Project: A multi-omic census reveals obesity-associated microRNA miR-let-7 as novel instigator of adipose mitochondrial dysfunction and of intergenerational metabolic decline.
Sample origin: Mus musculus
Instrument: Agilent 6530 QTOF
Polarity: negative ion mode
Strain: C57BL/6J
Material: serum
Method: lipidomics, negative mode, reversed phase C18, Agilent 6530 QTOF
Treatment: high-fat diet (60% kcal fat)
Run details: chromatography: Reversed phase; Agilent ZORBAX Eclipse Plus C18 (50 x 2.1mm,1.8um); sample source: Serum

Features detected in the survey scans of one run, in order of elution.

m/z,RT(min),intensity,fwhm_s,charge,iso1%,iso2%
610.541,6.12,1.6e3,8,1,54,-
422.135,6.12,1.3e3,12,-,-,-
335.221,6.12,1.3e3,19,-,-,-
269.091,6.12,2.4e3,10,-,-,-
241.219,6.12,1.9e3,50,-,-,-
902.600,6.12,1.3e3,7,-,-,-
157.086,6.12,1.2e3,15,-,-,-
1110.616,6.12,1.2e3,11,-,-,-
134.048,6.12,1.1e3,21,-,-,-
784.551,6.13,1.3e3,10,-,-,-
195.086,6.13,1.3e3,21,-,-,-
202.033,6.13,1.2e3,2,-,-,-
841.641,6.13,1.1e3,7,-,-,-
365.267,6.13,1.1e3,11,-,-,-
565.447,6.14,2.8e3,7,-,-,-
219.012,6.14,1.1e3,4,-,-,-
291.200,6.15,2.4e3,25,-,-,-
563.462,6.15,1.5e3,6,-,-,-
1007.661,6.15,1.2e3,13,-,-,-
171.136,6.16,1.8e3,37,-,-,-
179.060,6.16,1.5e3,10,-,-,-
951.634,6.16,1.3e3,2,-,-,-
940.628,6.17,2.2e3,7,1,60,-
223.142,6.17,1.9e3,3,-,-,-
253.033,6.17,1.9e3,18,-,-,-
1008.636,6.17,1.6e3,6,-,-,-
874.579,6.17,1.4e3,9,1,60,-
309.178,6.17,1.6e3,10,-,-,-
877.624,6.17,1.5e3,7,-,-,-
186.040,6.17,1.1e3,12,-,-,-
595.540,6.18,1.6e3,9,-,-,-
793.559,6.19,3.3e3,7,-,-,-
906.624,6.19,2.6e3,10,1,55,-
155.006,6.19,2.2e3,6,-,-,-
1093.635,6.19,1.9e3,11,-,-,-
900.599,6.19,1.8e3,8,1,47,-
382.376,6.19,1.2e3,4,-,-,-
883.626,6.20,3.4e3,10,-,-,-
876.620,6.20,2.4e3,10,-,-,-
773.590,6.20,1.6e3,11,-,-,-
